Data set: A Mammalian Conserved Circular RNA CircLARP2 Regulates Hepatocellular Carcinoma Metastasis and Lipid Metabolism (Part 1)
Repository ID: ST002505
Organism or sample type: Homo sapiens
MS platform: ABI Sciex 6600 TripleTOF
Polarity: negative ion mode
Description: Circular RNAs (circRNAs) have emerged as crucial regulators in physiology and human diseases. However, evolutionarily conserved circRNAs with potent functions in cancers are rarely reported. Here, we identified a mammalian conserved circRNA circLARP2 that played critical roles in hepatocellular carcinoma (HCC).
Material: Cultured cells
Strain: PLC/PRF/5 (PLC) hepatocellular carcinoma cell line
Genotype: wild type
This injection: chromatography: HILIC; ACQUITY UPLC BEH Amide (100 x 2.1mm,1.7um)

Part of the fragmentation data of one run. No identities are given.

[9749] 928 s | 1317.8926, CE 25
(76.029,10.7%)
(78.958,16.8%)
(88.889,10.1%)
(88.921,10.4%)
(88.928,11.6%)
(152.996,41.1%)
(199.171,17.6%)
(216.798,15.0%)
(227.203,40.8%)
(238.076,12.7%)
(253.219,100.0%)
(363.200,14.7%)
(389.211,27.2%)
(407.224,13.9%)
(643.438,21.4%)
(890.775,13.0%)
(1139.888,13.8%)

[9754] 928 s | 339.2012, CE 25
(112.985,5.7%)
(129.029,2.9%)
(134.976,2.8%)
(139.042,2.8%)
(156.999,2.8%)
(158.928,3.8%)
(203.938,4.8%)
(213.970,2.7%)
(255.715,3.2%)
(339.201,100.0%)

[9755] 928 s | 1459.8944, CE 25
(152.995,26.6%)
(182.106,14.0%)
(217.838,20.9%)
(253.218,100.0%)
(279.234,27.7%)
(301.949,15.4%)
(436.087,16.4%)
(801.418,19.0%)
(827.430,18.8%)
(887.002,16.7%)
(990.805,20.9%)
(1391.899,49.2%)

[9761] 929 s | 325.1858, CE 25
(104.953,4.8%)
(144.903,3.0%)
(146.961,3.5%)
(174.956,2.0%)
(188.895,2.2%)
(189.008,24.2%)
(235.836,2.4%)
(279.857,3.1%)
(301.899,2.8%)
(325.185,100.0%)

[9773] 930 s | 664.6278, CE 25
(86.118,71.3%)
(150.011,72.2%)
(158.002,74.5%)
(222.235,82.1%)
(270.936,88.5%)
(558.798,88.8%)
(595.108,100.0%)
(632.781,87.0%)

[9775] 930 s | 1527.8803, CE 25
(88.813,24.5%)
(152.996,22.6%)
(154.189,20.9%)
(253.219,100.0%)
(279.234,40.4%)
(281.688,22.8%)
(900.486,25.1%)
(964.935,24.8%)
(996.166,25.3%)
(1003.867,24.7%)
(1076.569,24.6%)
(1278.447,24.1%)
(1391.903,62.5%)

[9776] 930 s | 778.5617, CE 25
(126.904,100.0%)
(255.234,22.4%)
(299.224,12.3%)
(446.084,11.1%)
(514.844,13.0%)

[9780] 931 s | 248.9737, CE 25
(112.985,100.0%)
(248.974,81.6%)

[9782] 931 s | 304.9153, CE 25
(146.961,16.9%)
(174.956,100.0%)

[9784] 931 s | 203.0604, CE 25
(114.938,9.5%)
(118.966,10.0%)
(156.999,6.1%)
(158.997,4.5%)
(160.892,6.5%)
(161.013,100.0%)
(203.061,25.8%)

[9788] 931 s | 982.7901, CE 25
(92.974,6.2%)
(217.833,8.4%)
(227.846,6.4%)
(252.808,5.5%)
(253.219,16.0%)
(255.236,9.8%)
(281.250,100.0%)
(283.264,29.3%)
(365.240,6.0%)
(802.076,5.9%)
(849.674,5.9%)
(982.786,37.8%)

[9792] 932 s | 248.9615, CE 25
(112.985,100.0%)

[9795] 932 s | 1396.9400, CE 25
(78.958,36.9%)
(95.029,7.9%)
(152.996,67.6%)
(214.040,23.0%)
(253.218,96.9%)
(254.221,24.7%)
(279.235,100.0%)
(280.238,30.9%)
(389.211,20.0%)
(407.219,11.8%)
(415.225,34.9%)
(547.657,9.4%)
(643.436,10.2%)
(669.452,19.8%)
(670.460,19.6%)
(1396.939,14.7%)

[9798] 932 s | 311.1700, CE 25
(146.961,9.2%)
(174.956,100.0%)
(311.169,21.9%)

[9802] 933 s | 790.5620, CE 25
(75.033,6.4%)
(126.904,100.0%)
(206.167,6.4%)
(255.235,17.5%)
(281.250,15.0%)
(304.055,6.5%)
(449.920,6.1%)
(730.576,13.3%)

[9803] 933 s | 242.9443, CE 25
(146.961,24.9%)
(174.956,100.0%)

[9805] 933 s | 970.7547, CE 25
(112.985,20.8%)
(174.082,7.4%)
(195.851,8.3%)
(250.977,9.0%)
(281.250,100.0%)
(309.283,16.6%)
(374.047,8.2%)
(391.810,8.4%)
(421.408,31.6%)
(437.669,9.2%)
(652.104,9.7%)
(910.730,40.5%)

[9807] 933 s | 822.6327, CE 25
(115.920,100.0%)
(158.975,80.4%)
(281.251,18.7%)
(435.994,14.4%)

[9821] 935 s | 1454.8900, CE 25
(224.896,90.6%)
(312.903,84.9%)
(369.939,100.0%)
(386.960,74.8%)
(418.975,99.1%)
(531.103,80.1%)
(591.205,93.9%)

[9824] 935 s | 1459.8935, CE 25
(150.900,14.8%)
(152.996,25.3%)
(231.849,13.9%)
(253.218,100.0%)
(279.235,49.3%)
(352.835,15.5%)
(415.227,15.0%)
(801.404,19.9%)
(821.666,15.0%)
(1314.167,15.8%)
(1324.593,13.7%)
(1391.912,49.5%)

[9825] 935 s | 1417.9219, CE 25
(78.958,13.8%)
(118.030,4.1%)
(152.996,35.4%)
(253.218,100.0%)
(279.234,81.8%)
(301.949,8.2%)
(389.211,20.6%)
(415.230,16.4%)
(594.401,4.3%)
(801.413,12.1%)
(822.602,4.9%)
(827.427,29.1%)
(853.448,8.5%)
(907.345,4.3%)
(1130.905,4.3%)
(1217.450,4.9%)
(1417.924,44.4%)

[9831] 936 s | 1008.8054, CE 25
(112.985,21.9%)
(281.215,5.9%)
(281.249,100.0%)
(281.282,8.2%)
(283.266,21.9%)
(301.902,21.8%)
(1008.798,36.9%)

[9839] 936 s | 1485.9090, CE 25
(78.958,19.8%)
(84.938,11.0%)
(138.150,11.7%)
(152.996,22.5%)
(246.093,13.8%)
(253.218,100.0%)
(279.235,72.9%)
(289.034,13.9%)
(301.953,23.2%)
(389.205,22.1%)
(415.229,17.0%)
(801.398,15.2%)
(827.430,18.6%)
(1177.858,16.5%)
(1417.918,45.5%)

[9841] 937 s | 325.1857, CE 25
(104.953,4.5%)
(144.903,2.2%)
(146.960,3.1%)
(189.008,20.4%)
(215.247,2.5%)
(279.857,2.2%)
(325.185,100.0%)

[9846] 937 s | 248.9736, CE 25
(112.985,100.0%)
(248.974,82.8%)

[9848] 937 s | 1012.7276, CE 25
(78.958,11.6%)
(93.090,4.7%)
(112.985,74.5%)
(137.155,4.8%)
(168.043,30.0%)
(189.207,6.3%)
(281.249,40.8%)
(282.254,14.1%)
(283.266,12.9%)
(284.268,5.5%)
(386.790,5.6%)
(400.258,4.9%)
(667.520,8.2%)
(668.522,11.3%)
(669.534,22.9%)
(670.538,42.6%)
(952.796,100.0%)

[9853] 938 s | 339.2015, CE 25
(112.985,3.4%)
(134.977,3.2%)
(158.928,3.6%)
(202.965,5.3%)
(203.937,6.5%)
(339.201,100.0%)

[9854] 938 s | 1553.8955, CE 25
(84.038,40.9%)
(106.535,45.5%)
(152.996,41.1%)
(217.849,51.2%)
(253.219,100.0%)
(279.233,84.5%)
(296.645,45.5%)
(418.976,41.7%)
(441.488,42.6%)
(867.873,44.2%)
(1417.915,68.1%)

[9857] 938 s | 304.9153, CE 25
(146.961,16.9%)
(174.956,100.0%)

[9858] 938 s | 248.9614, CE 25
(112.985,100.0%)
